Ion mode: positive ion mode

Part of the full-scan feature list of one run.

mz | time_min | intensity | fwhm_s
100.014 | 15.20 | 6.5e1 | 47
498.518 | 15.20 | 2.4e1 | 5
588.545 | 15.20 | 2.0e1 | 6
182.198 | 15.20 | 1.8e1 | 10
522.511 | 15.20 | 3.6e1 | 4
540.544 | 15.20 | 2.8e1 | 4
608.612 | 15.20 | 2.6e1 | 4
634.637 | 15.20 | 2.4e1 | 3
100.961 | 15.20 | 2.3e1 | 14
568.585 | 15.20 | 2.3e1 | 4
970.639 | 15.20 | 1.6e1 | 4
125.972 | 15.20 | 1.5e1 | 4
548.522 | 15.21 | 3.5e1 | 6
592.589 | 15.21 | 2.8e1 | 11
606.609 | 15.21 | 2.6e1 | 4
582.604 | 15.21 | 2.5e1 | 5
715.205 | 15.21 | 1.9e1 | 6
492.465 | 15.21 | 1.5e1 | 7
636.427 | 15.22 | 2.2e1 | 8
256.921 | 15.22 | 1.8e1 | 5
624.636 | 15.22 | 1.7e1 | 4
225.002 | 15.22 | 1.7e1 | 4
614.570 | 15.22 | 1.5e1 | 5
561.535 | 15.22 | 1.5e1 | 4
566.570 | 15.23 | 4.6e1 | 9
508.492 | 15.23 | 3.2e1 | 17
526.540 | 15.23 | 2.7e1 | 8
512.516 | 15.23 | 2.1e1 | 5
660.656 | 15.23 | 1.7e1 | 8
569.581 | 15.23 | 1.5e1 | 11
142.992 | 15.24 | 4.9e1 | 4
284.919 | 15.24 | 3.7e1 | 12
465.263 | 15.24 | 2.6e1 | 10
498.509 | 15.24 | 2.4e1 | 7
648.654 | 15.24 | 2.4e1 | 9
636.655 | 15.24 | 2.3e1 | 6
546.515 | 15.24 | 2.3e1 | 5
825.575 | 15.24 | 2.2e1 | 4
630.607 | 15.24 | 2.0e1 | 3
506.477 | 15.24 | 1.9e1 | 3
829.521 | 15.25 | 6.4e1 | 6
636.648 | 15.25 | 3.5e1 | 15
564.566 | 15.25 | 3.4e1 | 4
552.555 | 15.25 | 3.4e1 | 13
824.574 | 15.25 | 2.6e1 | 3
622.638 | 15.25 | 2.3e1 | 6
539.549 | 15.25 | 1.9e1 | 6
101.969 | 15.25 | 1.9e1 | 3
385.295 | 15.25 | 1.7e1 | 5
186.982 | 15.26 | 6.8e1 | 16
145.962 | 15.26 | 6.0e1 | 41
599.432 | 15.26 | 3.8e1 | 4
537.527 | 15.26 | 2.6e1 | 6
113.969 | 15.26 | 6.8e1 | 56
138.983 | 15.26 | 5.2e1 | 18
562.540 | 15.26 | 3.5e1 | 10
245.887 | 15.26 | 3.1e1 | 8
616.590 | 15.26 | 2.4e1 | 4
575.543 | 15.26 | 1.6e1 | 8
524.521 | 15.27 | 4.2e1 | 3
313.910 | 15.27 | 3.5e1 | 6
588.556 | 15.27 | 2.6e1 | 4
183.974 | 15.27 | 2.1e1 | 7
101.012 | 15.28 | 4.3e1 | 26
662.665 | 15.28 | 2.5e1 | 13
100.960 | 15.28 | 2.4e1 | 8
604.591 | 15.28 | 2.1e1 | 6
579.587 | 15.28 | 2.0e1 | 8
480.460 | 15.28 | 1.9e1 | 4
128.956 | 15.28 | 1.7e1 | 13
115.969 | 15.29 | 6.4e1 | 34
142.997 | 15.29 | 3.4e1 | 4
510.513 | 15.29 | 3.2e1 | 5
146.984 | 15.29 | 2.8e1 | 7
616.584 | 15.29 | 2.3e1 | 4
600.421 | 15.29 | 2.1e1 | 7
605.589 | 15.29 | 1.5e1 | 5
534.505 | 15.30 | 2.9e1 | 9
512.531 | 15.30 | 2.7e1 | 6
354.939 | 15.30 | 2.0e1 | 7
101.510 | 15.31 | 4.1e1 | 43
393.210 | 15.31 | 3.9e1 | 3
341.924 | 15.31 | 3.3e1 | 3
526.543 | 15.31 | 2.9e1 | 5
156.994 | 15.31 | 2.2e1 | 16
465.275 | 15.31 | 2.0e1 | 4
167.993 | 15.31 | 2.0e1 | 4
927.251 | 15.31 | 1.9e1 | 13
511.513 | 15.31 | 1.8e1 | 9
561.530 | 15.31 | 1.5e1 | 4
568.194 | 15.31 | 3.5e1 | 4
615.427 | 15.31 | 3.3e1 | 4
602.571 | 15.31 | 2.8e1 | 13
650.671 | 15.31 | 2.4e1 | 4
591.579 | 15.31 | 2.0e1 | 3
154.998 | 15.31 | 1.6e1 | 5
657.260 | 15.32 | 4.1e1 | 3
615.269 | 15.32 | 3.2e1 | 4
163.998 | 15.32 | 3.0e1 | 9
641.255 | 15.32 | 2.7e1 | 3
494.472 | 15.32 | 2.5e1 | 17
609.273 | 15.32 | 2.2e1 | 3
871.514 | 15.32 | 1.8e1 | 5
223.995 | 15.33 | 7.3e1 | 52
423.320 | 15.33 | 4.8e1 | 3
552.560 | 15.33 | 4.2e1 | 4
595.611 | 15.33 | 3.7e1 | 8
146.987 | 15.33 | 3.3e1 | 8
508.489 | 15.33 | 3.2e1 | 9
625.264 | 15.33 | 3.0e1 | 3
520.492 | 15.33 | 2.8e1 | 9
596.499 | 15.33 | 2.4e1 | 5
556.593 | 15.33 | 1.9e1 | 8
596.613 | 15.34 | 4.2e1 | 4
441.328 | 15.34 | 3.5e1 | 3
600.432 | 15.34 | 3.2e1 | 5
623.630 | 15.34 | 2.7e1 | 6
300.908 | 15.34 | 2.2e1 | 8
535.516 | 15.34 | 1.9e1 | 4
443.344 | 15.34 | 1.9e1 | 5
828.551 | 15.35 | 5.1e1 | 4
270.286 | 15.35 | 3.3e1 | 3
568.588 | 15.35 | 3.3e1 | 6
546.503 | 15.35 | 2.6e1 | 14
523.507 | 15.35 | 2.4e1 | 2
110.523 | 15.35 | 2.2e1 | 8
533.495 | 15.35 | 1.5e1 | 3
782.580 | 15.36 | 2.8e1 | 5
577.565 | 15.36 | 2.4e1 | 4
599.414 | 15.36 | 1.9e1 | 5
830.515 | 15.36 | 1.6e1 | 4
690.694 | 15.36 | 1.5e1 | 4
141.990 | 15.37 | 7.2e1 | 12
138.983 | 15.37 | 4.2e1 | 4
660.661 | 15.37 | 2.2e1 | 7
468.468 | 15.37 | 1.7e1 | 4
628.587 | 15.37 | 1.6e1 | 4
101.014 | 15.37 | 3.2e1 | 8
650.657 | 15.37 | 2.5e1 | 2
786.502 | 15.37 | 2.4e1 | 4
563.545 | 15.37 | 2.3e1 | 6
528.567 | 15.37 | 1.6e1 | 7
145.958 | 15.38 | 4.3e1 | 9
142.992 | 15.38 | 3.8e1 | 7
158.972 | 15.38 | 3.7e1 | 4
512.520 | 15.38 | 3.6e1 | 8
608.610 | 15.38 | 3.4e1 | 6
592.586 | 15.38 | 3.3e1 | 3
338.344 | 15.38 | 3.1e1 | 4
586.548 | 15.38 | 2.4e1 | 5
498.505 | 15.38 | 2.4e1 | 9
354.946 | 15.38 | 2.1e1 | 4
578.576 | 15.39 | 4.7e1 | 17
536.531 | 15.39 | 4.2e1 | 4
245.884 | 15.39 | 3.0e1 | 9
547.506 | 15.39 | 2.1e1 | 5
633.624 | 15.39 | 1.9e1 | 13
610.620 | 15.40 | 3.2e1 | 4
602.581 | 15.40 | 3.0e1 | 4
163.995 | 15.40 | 2.9e1 | 10
103.961 | 15.40 | 2.4e1 | 24
635.641 | 15.40 | 2.1e1 | 3
110.520 | 15.40 | 1.7e1 | 4
534.511 | 15.41 | 3.6e1 | 12
182.197 | 15.41 | 2.1e1 | 7
622.636 | 15.42 | 4.2e1 | 5
664.671 | 15.42 | 2.1e1 | 7
733.460 | 15.42 | 1.8e1 | 10
314.910 | 15.42 | 1.7e1 | 5
692.655 | 15.42 | 1.7e1 | 5
580.582 | 15.42 | 4.5e1 | 12
158.968 | 15.42 | 4.4e1 | 22
594.604 | 15.42 | 3.9e1 | 6
117.963 | 15.42 | 2.4e1 | 11
527.538 | 15.42 | 2.0e1 | 2
480.454 | 15.42 | 1.8e1 | 8
495.467 | 15.42 | 1.7e1 | 5
401.301 | 15.42 | 1.6e1 | 6
494.815 | 15.43 | 2.4e1 | 3
286.908 | 15.43 | 2.4e1 | 9
656.617 | 15.43 | 2.4e1 | 6
652.674 | 15.43 | 1.7e1 | 4
550.540 | 15.44 | 4.9e1 | 29
576.546 | 15.44 | 4.1e1 | 4
590.567 | 15.44 | 3.7e1 | 3
146.984 | 15.44 | 3.0e1 | 11
524.521 | 15.45 | 4.8e1 | 13
563.537 | 15.45 | 2.2e1 | 3
594.282 | 15.45 | 1.5e1 | 3
650.671 | 15.46 | 2.6e1 | 5
506.478 | 15.46 | 2.2e1 | 10
644.615 | 15.46 | 2.1e1 | 8
635.627 | 15.46 | 2.0e1 | 5
542.446 | 15.46 | 1.5e1 | 5
632.618 | 15.47 | 3.8e1 | 10
508.498 | 15.47 | 3.4e1 | 4
453.790 | 15.47 | 3.2e1 | 17
575.543 | 15.47 | 1.9e1 | 12
244.895 | 15.47 | 1.8e1 | 6
631.621 | 15.47 | 1.6e1 | 4
